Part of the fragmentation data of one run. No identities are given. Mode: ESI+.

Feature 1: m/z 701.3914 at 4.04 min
701.390 100

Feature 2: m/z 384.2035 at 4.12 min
384.202 100
381.695 19

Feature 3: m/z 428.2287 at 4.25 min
428.228 100
425.714 4
233.069 4
133.084 4

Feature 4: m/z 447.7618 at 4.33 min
419.222 41
284.136 47
277.093 58
240.115 47
233.067 58
218.101 47
177.111 58
174.074 40
133.087 100

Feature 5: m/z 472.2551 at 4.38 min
472.256 100
470.252 3
469.749 7
469.250 5
447.218 3
260.150 3
233.073 2
177.113 4
144.077 4
133.087 6

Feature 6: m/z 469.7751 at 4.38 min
447.237 76
284.143 47
277.095 53
240.109 63
233.067 94
218.096 78
177.110 94
166.090 78
144.075 73
133.087 100

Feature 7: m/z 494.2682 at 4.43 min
494.269 100
492.762 2
491.761 5
491.258 8
277.093 3
221.140 2
177.112 3
166.092 2
144.077 5
133.086 6

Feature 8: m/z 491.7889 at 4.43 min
469.255 27
240.112 38
221.137 28
218.098 29
207.050 30
177.113 87
166.087 64
155.095 50
144.077 78
133.087 100

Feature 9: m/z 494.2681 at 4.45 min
494.269 100
492.245 6
491.769 9
491.264 10
210.120 4
144.078 8
133.086 9

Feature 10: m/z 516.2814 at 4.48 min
516.280 100
514.274 2
513.771 6
513.276 3
331.181 2
218.102 2
177.112 4
166.089 3
144.076 3
133.085 5

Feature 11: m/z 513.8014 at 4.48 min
491.271 28
463.240 37
233.068 34
221.140 45
218.099 31
177.114 63
166.091 55
144.078 100
134.089 34
133.086 76

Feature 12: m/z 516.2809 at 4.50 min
516.281 100
177.113 6
144.080 6
133.089 6

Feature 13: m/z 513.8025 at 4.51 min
133.087 100
102.069 43

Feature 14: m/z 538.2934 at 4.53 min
538.294 100
536.292 5
535.785 7
535.284 4
233.066 2
199.099 3
177.111 5
144.077 4
133.086 4

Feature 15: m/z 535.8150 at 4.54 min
513.275 27
284.137 23
240.116 40
177.113 72
166.092 40
144.077 73
133.086 100

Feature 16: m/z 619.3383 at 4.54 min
619.337 100
617.331 9
616.832 8
616.335 9
481.247 5
449.231 5
438.241 5
393.211 4
177.111 5
133.087 5

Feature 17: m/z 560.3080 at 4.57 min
560.308 100
558.304 2
557.797 4
557.296 5
188.100 2
177.110 2
166.089 2
144.079 4
133.087 3

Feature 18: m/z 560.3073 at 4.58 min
560.309 100
558.294 5
557.799 7
557.298 6
166.088 6
144.079 12
133.085 4

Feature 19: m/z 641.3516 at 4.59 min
641.352 100
639.358 6
638.849 8
638.342 8
581.307 5
569.313 5
144.076 5
133.088 4

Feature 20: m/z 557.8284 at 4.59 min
177.112 100
166.089 44
144.078 83
133.087 54

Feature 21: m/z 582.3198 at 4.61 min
582.319 100
580.317 4
579.805 2
579.308 3
177.113 2
144.078 5
133.087 4

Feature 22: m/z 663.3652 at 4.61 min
663.363 100
661.350 4
660.867 6
660.362 13
581.321 5
569.310 3
525.288 3
349.189 4
144.077 5
133.084 8

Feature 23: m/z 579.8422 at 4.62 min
188.104 38
177.113 87
166.091 44
144.076 82
133.087 100

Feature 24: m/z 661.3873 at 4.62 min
657.365 63
613.336 66
525.288 61
437.235 76
393.209 59
133.086 100

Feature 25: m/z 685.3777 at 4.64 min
685.378 100
683.373 3
682.869 5
682.378 8
613.341 3
569.307 3
525.296 3
481.259 3
393.209 5
133.088 4

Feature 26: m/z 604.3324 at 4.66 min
604.332 100
601.834 7
601.327 4
177.113 4
144.077 9
133.088 4

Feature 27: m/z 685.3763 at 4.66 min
685.378 100
683.372 9
682.869 11
682.368 16
581.299 5
481.271 6
133.086 11
131.075 6

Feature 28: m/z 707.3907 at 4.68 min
707.389 100
705.382 7
704.882 7
704.382 8
658.370 3
657.370 3
569.305 7
525.284 4
349.180 5
133.088 7

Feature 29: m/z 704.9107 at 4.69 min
625.347 49
613.348 43
569.310 83
525.285 43
481.260 59
393.205 54
133.087 100

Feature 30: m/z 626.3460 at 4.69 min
626.346 100
623.838 4
188.103 4
166.089 5
133.087 8

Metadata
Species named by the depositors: Homo sapiens
Instrument: maXis
Run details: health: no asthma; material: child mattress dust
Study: Mattress Dust
